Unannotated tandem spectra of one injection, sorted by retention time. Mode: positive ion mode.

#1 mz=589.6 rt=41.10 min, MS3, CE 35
295.2 5.7
354.6 4.8
357.4 8.3
367.3 11.2
368.8 38.3
395.4 9.7
411.9 4.8
425.4 38.7
433.9 7.3
487.9 28.1
492.5 100.0
515.7 15.3
520.7 17.5
524.3 20.2
552.5 22.0
553.2 15.0
561.3 9.9
583.4 11.8

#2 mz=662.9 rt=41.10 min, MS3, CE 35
197.2 6.9
218.8 12.0
294.3 4.1
462.2 4.1
486.3 6.9
496.2 5.4
580.8 4.1
609.2 11.4
611.8 4.0
614.0 25.7
633.5 67.0
638.4 100.0
650.4 4.5

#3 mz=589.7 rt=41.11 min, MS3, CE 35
295.3 24.2
296.2 8.6
342.3 5.7
395.2 26.1
396.0 11.0
426.0 15.4
488.1 100.0
490.3 11.1
492.4 58.1
515.5 32.9
520.1 25.9
524.5 5.7
539.5 5.5
548.7 12.3
553.3 31.9
561.3 5.3
581.0 10.9
583.5 13.6

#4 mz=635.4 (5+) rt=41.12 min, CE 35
508.3 21.9
586.2 22.0
589.6 89.6
607.3 40.2
624.8 22.8
625.6 15.7
656.3 21.5
658.5 29.8
663.0 100.0
687.5 23.0
736.8 55.8
818.3 27.2
850.6 26.6
1929.6 22.1
1979.1 39.5
1983.5 48.6
1992.7 28.5
1993.6 19.7

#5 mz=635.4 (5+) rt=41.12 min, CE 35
508.3 20.9
589.6 100.0
607.3 28.2
624.9 18.3
656.7 13.7
658.4 22.3
662.9 96.2
687.6 17.8
736.7 59.2
755.8 14.2
795.8 16.3
818.1 34.9
850.4 33.7
1973.1 15.2
1980.4 47.5
1983.5 20.6
1987.6 29.7
1994.1 16.4

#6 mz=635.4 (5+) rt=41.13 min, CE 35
508.3 21.5
586.0 13.3
589.7 92.4
607.4 31.4
625.4 16.7
656.3 13.0
658.4 16.1
663.0 100.0
736.5 11.9
737.1 36.6
795.7 12.3
818.1 27.5
850.6 27.1
1941.9 11.1
1966.8 26.7
1972.2 33.9
1985.0 22.6
1990.8 45.0

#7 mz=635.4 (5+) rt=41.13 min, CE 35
508.2 18.4
586.0 31.5
589.5 58.0
607.3 29.2
624.8 16.7
625.5 10.0
656.4 17.4
658.4 12.5
662.8 100.0
687.4 13.9
736.8 45.5
755.8 10.2
795.6 12.9
818.1 33.4
850.4 24.0
1934.5 8.1
1992.5 42.7
1997.0 24.4

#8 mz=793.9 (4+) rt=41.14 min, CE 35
508.3 10.9
607.2 10.6
732.2 4.3
736.7 57.6
780.7 5.6
844.3 6.6
850.4 100.0
851.2 4.7
883.5 46.1
916.2 14.8
955.6 8.7
956.3 11.5
981.8 7.0
1994.4 4.6
1998.7 5.0

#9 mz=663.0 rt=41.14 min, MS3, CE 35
449.1 5.3
454.8 4.2
580.6 8.7
609.4 16.2
614.1 10.4
633.5 83.5
634.3 19.7
638.2 100.0

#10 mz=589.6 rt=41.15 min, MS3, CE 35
197.1 17.0
246.4 14.9
368.7 12.2
391.3 20.0
395.2 42.5
425.3 58.9
456.5 10.7
462.5 20.4
488.3 57.8
489.7 33.2
492.5 94.4
493.2 18.5
496.5 12.1
498.5 19.5
504.3 28.6
520.2 100.0
565.0 12.8
583.6 19.7

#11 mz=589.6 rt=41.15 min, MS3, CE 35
295.0 16.7
395.2 19.8
411.6 12.1
425.4 26.6
426.7 8.0
486.7 9.9
490.1 6.4
492.7 100.0
493.6 14.0
515.8 31.4
519.9 36.2
520.6 35.5
524.4 10.1
539.9 15.2
548.2 24.5
549.7 6.5
555.5 20.6
583.5 15.7

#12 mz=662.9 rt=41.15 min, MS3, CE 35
509.5 8.1
609.3 12.8
613.9 41.6
633.6 81.7
634.7 5.3
638.2 100.0

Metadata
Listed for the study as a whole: food metagenome, blank sample
Instrument: LTQ-FT (Thermo Fisher Scientific)
Sample: food: Pork hum; organism: food metagenome
Data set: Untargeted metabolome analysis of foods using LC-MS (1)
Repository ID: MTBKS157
